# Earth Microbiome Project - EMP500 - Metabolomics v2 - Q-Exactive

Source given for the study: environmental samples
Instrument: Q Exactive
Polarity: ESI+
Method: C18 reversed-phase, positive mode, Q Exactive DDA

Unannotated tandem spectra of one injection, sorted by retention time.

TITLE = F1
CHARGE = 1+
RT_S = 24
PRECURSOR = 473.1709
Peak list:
127.0323;82
184.0901;60
185.0978;12
186.1058;27
202.0610;29
228.0805;10
244.0827;100
327.1013;9
386.1757;34
429.1811;66
$$$$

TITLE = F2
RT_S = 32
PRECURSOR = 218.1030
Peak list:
148.0588;19
165.0657;21
166.0693;69
176.0535;10
176.0815;23
193.0606;19
194.0640;100
201.0487;9
201.0765;9
218.1028;24
$$$$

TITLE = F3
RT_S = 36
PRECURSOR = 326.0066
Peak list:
100.0504;26
202.0845;22
226.9813;16
244.9740;17
255.9899;100
272.9689;37
284.0037;22
296.9801;51
308.9995;23
326.0097;21
$$$$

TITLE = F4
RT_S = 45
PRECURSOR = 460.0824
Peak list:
176.0817;21
181.1083;12
188.0816;100
205.1080;23
217.1082;15
218.0921;18
235.1183;14
236.1026;15
253.1291;17
376.0392;10
$$$$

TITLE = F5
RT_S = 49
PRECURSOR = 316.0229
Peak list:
60.0560;100
86.0349;47
159.0647;7
176.0914;8
199.9533;8
216.1228;30
228.9794;12
230.9948;6
256.9735;7
316.0222;16
$$$$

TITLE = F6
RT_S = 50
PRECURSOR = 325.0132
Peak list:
203.0877;25
243.9794;15
245.0861;10
246.0933;12
253.9917;31
254.9954;100
270.9710;9
271.9745;42
295.9850;63
325.0119;40
$$$$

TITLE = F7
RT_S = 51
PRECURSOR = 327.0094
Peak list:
100.0504;63
198.9577;31
227.9850;41
239.9849;29
255.9899;29
256.9932;100
273.9722;36
285.0064;50
297.9833;63
310.0016;41
$$$$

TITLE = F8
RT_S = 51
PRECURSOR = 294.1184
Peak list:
60.0561;5
86.0349;28
118.0610;100
120.0442;22
148.0588;5
149.0708;65
177.0656;51
249.8494;10
262.0931;13
294.1184;5
$$$$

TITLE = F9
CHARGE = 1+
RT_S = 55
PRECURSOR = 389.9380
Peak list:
60.0560;100
171.0554;6
249.9731;11
251.9712;11
267.0001;5
268.9970;4
309.0222;3
330.8897;94
345.8994;3
389.9381;95
$$$$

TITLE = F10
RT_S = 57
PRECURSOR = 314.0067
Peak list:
60.0560;100
86.0349;4
173.0344;6
183.9570;2
191.0447;3
226.9636;54
253.9818;4
254.9581;30
254.9848;11
314.0062;24
$$$$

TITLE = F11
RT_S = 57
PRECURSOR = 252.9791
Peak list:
58.0655;41
59.0689;11
146.0472;5
171.0551;6
172.0629;57
197.9546;20
224.9654;11
242.9761;100
244.1980;8
252.9795;65
$$$$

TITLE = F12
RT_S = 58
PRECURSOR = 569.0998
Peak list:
187.0499;7
193.0606;4
203.0924;8
217.0719;11
229.0721;13
246.0984;100
$$$$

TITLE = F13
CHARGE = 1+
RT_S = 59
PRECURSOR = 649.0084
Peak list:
202.0845;26
245.0901;19
253.9921;12
255.9898;12
270.9709;17
272.9687;21
294.9822;56
296.9801;62
324.0086;100
326.0065;100
$$$$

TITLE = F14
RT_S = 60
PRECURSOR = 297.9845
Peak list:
148.0628;70
200.0689;26
228.9791;100
245.9772;30
253.9979;20
255.0057;20
255.9898;62
273.9720;29
280.9851;94
297.9879;19
$$$$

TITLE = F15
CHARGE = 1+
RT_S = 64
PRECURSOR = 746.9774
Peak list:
202.0845;20
245.0905;20
264.9594;3
266.9576;3
294.9822;5
296.9801;4
306.9822;6
308.9810;4
324.0087;100
326.0067;95
$$$$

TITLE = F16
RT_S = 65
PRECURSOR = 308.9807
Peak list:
129.0445;4
158.0470;4
175.0753;3
210.9689;4
229.0911;5
230.0988;6
238.9635;31
266.9584;100
279.9903;9
308.9807;64
$$$$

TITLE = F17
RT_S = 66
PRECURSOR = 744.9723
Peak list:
202.0845;11
245.0906;11
264.9602;3
281.0032;2
294.9818;4
306.9825;5
324.0087;100
$$$$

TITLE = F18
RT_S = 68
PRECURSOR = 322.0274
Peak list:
59.9959;5
114.9818;6
173.0580;11
201.0531;100
204.2572;6
243.0749;48
253.9925;8
279.9712;76
294.9824;8
$$$$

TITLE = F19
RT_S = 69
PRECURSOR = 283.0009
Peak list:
132.0681;21
156.0678;13
174.0900;4
185.1035;4
201.0768;16
202.0846;100
212.9839;5
236.9843;17
237.9794;4
283.0011;63
$$$$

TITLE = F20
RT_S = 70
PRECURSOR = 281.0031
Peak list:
85.0283;9
132.0680;19
156.0678;12
187.1074;64
188.1110;100
201.0765;16
202.0846;95
222.0143;7
234.9862;15
281.0041;63
$$$$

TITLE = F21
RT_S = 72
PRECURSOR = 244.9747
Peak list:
132.0680;30
173.0817;5
174.0897;5
190.0847;10
200.0689;11
201.0767;27
202.0846;100
216.0636;12
228.0640;19
244.9741;16
$$$$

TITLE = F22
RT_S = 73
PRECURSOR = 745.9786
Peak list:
93.9468;4
146.0980;5
202.0840;12
203.0877;12
204.2359;4
246.0938;8
294.9820;7
307.9850;6
324.0088;100
325.0115;83
$$$$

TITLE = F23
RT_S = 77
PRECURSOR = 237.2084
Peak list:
120.0806;3
129.0445;13
130.0524;9
158.0472;11
181.9598;10
200.1901;9
207.1801;4
208.9708;10
228.2033;88
237.2085;100
$$$$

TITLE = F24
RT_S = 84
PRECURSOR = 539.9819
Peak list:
123.0915;15
140.0275;5
155.0635;9
176.0819;4
188.0815;17
205.1077;4
235.1190;4
253.1290;4
274.1120;11
291.1382;100
$$$$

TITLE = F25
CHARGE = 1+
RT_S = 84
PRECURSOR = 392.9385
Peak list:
60.0560;79
61.0530;8
61.0594;8
252.9744;12
268.9931;4
311.0144;7
312.0223;13
332.8875;19
333.8906;100
392.9382;20
$$$$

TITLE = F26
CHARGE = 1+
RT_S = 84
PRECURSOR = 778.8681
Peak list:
60.0560;100
308.0137;6
309.0209;7
311.0194;7
328.8918;18
330.8896;70
332.8872;15
387.9401;19
389.9380;67
391.9356;16
$$$$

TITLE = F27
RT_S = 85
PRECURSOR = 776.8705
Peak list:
60.0560;100
249.9736;3
308.0139;7
309.0218;9
310.0121;2
311.0202;3
328.8914;52
330.8896;50
387.9398;45
389.9379;45
$$$$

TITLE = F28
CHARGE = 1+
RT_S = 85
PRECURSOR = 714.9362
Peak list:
60.0560;100
202.0854;7
309.0215;6
310.0112;7
311.0197;9
326.0060;16
330.8895;67
332.8874;32
389.9379;61
391.9362;27
$$$$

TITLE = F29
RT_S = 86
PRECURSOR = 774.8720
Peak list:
60.0560;92
229.0958;2
249.9735;3
308.0138;10
309.0216;12
328.8916;100
387.9400;88
$$$$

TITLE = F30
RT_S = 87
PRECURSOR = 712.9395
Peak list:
60.0560;100
202.0850;8
308.0146;8
309.0211;9
324.0088;16
326.0057;7
328.8917;39
330.8896;69
387.9401;31
389.9382;63
$$$$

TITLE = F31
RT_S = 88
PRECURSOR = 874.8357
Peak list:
60.0560;84
84.9271;5
169.1365;5
303.9378;5
309.0223;9
328.8915;39
330.8892;42
345.4292;5
387.9398;96
389.9380;100
$$$$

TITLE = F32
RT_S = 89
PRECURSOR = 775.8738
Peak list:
60.0560;100
61.0531;3
61.0595;5
308.0147;6
309.0201;8
310.0243;7
328.8915;67
329.8949;49
387.9398;47
388.9431;40
$$$$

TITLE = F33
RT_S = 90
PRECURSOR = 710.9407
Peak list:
60.0560;100
202.0851;10
234.1829;4
245.0908;7
308.0138;11
309.0219;14
315.0764;3
324.0087;24
328.8917;98
387.9395;85
$$$$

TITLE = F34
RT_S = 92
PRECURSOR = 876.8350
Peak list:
60.0560;75
308.0147;4
309.0215;5
311.0206;5
328.8921;11
330.8894;43
332.8877;9
387.9400;24
389.9380;100
391.9363;23
$$$$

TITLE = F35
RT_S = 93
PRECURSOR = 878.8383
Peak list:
60.0561;88
330.8898;41
332.8879;33
343.3965;7
389.9381;100
391.9354;87
499.4429;7
602.6643;7
634.8895;7
660.1287;7
$$$$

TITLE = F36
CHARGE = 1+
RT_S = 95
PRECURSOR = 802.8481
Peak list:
78.0247;8
323.1572;8
331.9938;11
411.9203;74
413.9181;100
477.5209;8
509.8295;9
537.3749;9
676.1738;9
681.1155;9
$$$$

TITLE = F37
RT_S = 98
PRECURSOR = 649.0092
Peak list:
202.0844;42
220.0709;8
245.0908;33
294.9828;12
296.9808;8
306.9792;6
308.9815;12
324.0087;100
326.0066;89
516.7925;6
$$$$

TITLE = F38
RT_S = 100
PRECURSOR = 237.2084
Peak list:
122.0710;6
200.1899;5
207.1975;1
209.1954;2
228.2032;57
237.2084;100
$$$$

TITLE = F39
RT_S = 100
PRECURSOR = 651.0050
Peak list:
60.0563;5
129.0555;7
202.0846;24
245.0902;20
255.1100;8
266.9592;8
296.9795;13
308.9783;10
326.0067;100
$$$$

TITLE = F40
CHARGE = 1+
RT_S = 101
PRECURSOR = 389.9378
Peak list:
60.0560;78
171.0551;3
249.9730;5
251.9715;5
308.0137;3
309.0214;5
310.0121;3
311.0199;5
330.8895;100
389.9379;15
$$$$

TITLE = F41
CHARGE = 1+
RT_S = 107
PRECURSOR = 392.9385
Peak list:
60.0560;85
61.0530;10
61.0593;9
252.9746;11
270.0008;5
311.0144;7
312.0222;13
332.8874;20
333.8906;100
392.9389;20
$$$$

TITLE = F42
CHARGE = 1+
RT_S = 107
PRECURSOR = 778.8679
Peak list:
60.0560;100
308.0128;5
309.0214;7
311.0192;6
328.8913;18
330.8895;63
332.8877;18
387.9395;16
389.9377;53
391.9353;13
$$$$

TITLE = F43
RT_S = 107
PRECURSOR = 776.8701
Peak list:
60.0560;100
249.9729;3
308.0139;8
309.0211;10
310.0128;2
311.0193;3
328.8915;54
330.8895;50
387.9398;51
389.9378;45
$$$$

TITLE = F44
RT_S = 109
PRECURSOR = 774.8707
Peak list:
60.0560;89
249.9728;3
265.9938;2
308.0139;7
309.0211;11
328.8915;100
387.9399;83
$$$$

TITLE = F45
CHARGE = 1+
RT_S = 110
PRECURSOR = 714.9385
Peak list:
60.0560;100
202.0849;7
310.0117;8
311.0185;9
324.0080;9
326.0063;13
330.8895;71
332.8877;34
389.9378;65
391.9357;32
$$$$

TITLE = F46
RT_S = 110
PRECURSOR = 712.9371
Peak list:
60.0560;100
202.0844;8
308.0130;8
309.0211;9
324.0081;17
326.0064;7
328.8914;32
330.8893;61
387.9399;29
389.9377;51
$$$$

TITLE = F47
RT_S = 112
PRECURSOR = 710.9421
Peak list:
60.0560;92
202.0850;7
245.0906;4
308.0148;13
309.0214;11
324.0099;22
328.8914;100
387.9401;77
503.0295;4
636.0037;4
$$$$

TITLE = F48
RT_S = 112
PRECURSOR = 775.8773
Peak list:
60.0560;100
61.0531;4
61.0594;4
308.0129;5
309.0198;11
310.0248;8
328.8918;52
329.8946;39
387.9396;41
388.9432;34
$$$$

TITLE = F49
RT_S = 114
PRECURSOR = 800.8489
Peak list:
122.0715;7
289.9733;6
329.9911;5
331.9921;6
409.9214;28
411.9198;100
411.9698;4
413.9183;30
429.9329;9
452.9504;5
$$$$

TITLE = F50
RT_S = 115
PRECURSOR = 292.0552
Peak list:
108.0761;4
118.1225;3
119.1260;3
147.0552;11
173.9371;58
174.9407;40
231.9789;38
232.9822;100
246.1233;4
292.0558;25
$$$$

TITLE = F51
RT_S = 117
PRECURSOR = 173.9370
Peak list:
83.0366;24
118.9316;2
132.0678;4
136.8891;1
145.9423;4
173.9370;100
$$$$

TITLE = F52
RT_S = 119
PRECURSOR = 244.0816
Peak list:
122.0711;6
141.0478;27
174.0656;3
200.1210;7
202.0606;13
215.0556;3
220.0716;100
227.0562;3
235.1927;3
244.0831;26
$$$$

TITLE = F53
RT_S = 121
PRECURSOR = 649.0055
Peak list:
201.0760;6
202.0843;42
245.0908;30
270.9696;7
294.9810;8
296.9803;6
306.9817;7
324.0092;100
326.0065;99
525.0615;5
$$$$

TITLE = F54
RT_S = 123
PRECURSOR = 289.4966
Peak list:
107.0729;4
118.1225;4
171.9390;67
229.9810;100
230.9842;3
$$$$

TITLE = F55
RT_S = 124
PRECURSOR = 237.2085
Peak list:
122.0710;7
200.1902;6
207.1796;3
209.1951;2
214.1872;2
228.2032;59
237.2084;100
$$$$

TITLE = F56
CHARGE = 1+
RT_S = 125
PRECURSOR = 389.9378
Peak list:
60.0560;76
171.0548;3
249.9737;5
251.9716;5
308.0134;3
309.0214;6
310.0116;3
311.0196;6
330.8897;100
389.9379;18
$$$$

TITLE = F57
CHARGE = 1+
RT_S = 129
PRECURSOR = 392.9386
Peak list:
60.0560;83
61.0530;9
61.0594;7
252.9745;12
269.9998;4
311.0147;9
312.0222;14
332.8875;20
333.8906;100
392.9385;21
$$$$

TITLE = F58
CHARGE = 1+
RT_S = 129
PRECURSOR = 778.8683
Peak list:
60.0560;100
308.0138;5
309.0214;7
311.0193;8
328.8917;16
330.8896;66
332.8878;14
387.9397;15
389.9379;62
391.9356;16
$$$$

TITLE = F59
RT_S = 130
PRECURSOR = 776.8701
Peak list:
60.0560;100
308.0133;7
309.0212;9
310.0129;2
311.0193;3
328.8916;54
330.8896;51
387.9400;44
389.9380;44
$$$$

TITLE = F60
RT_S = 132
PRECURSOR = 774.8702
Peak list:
60.0560;94
249.9734;3
308.0138;10
309.0216;12
328.8915;100
387.9397;84
$$$$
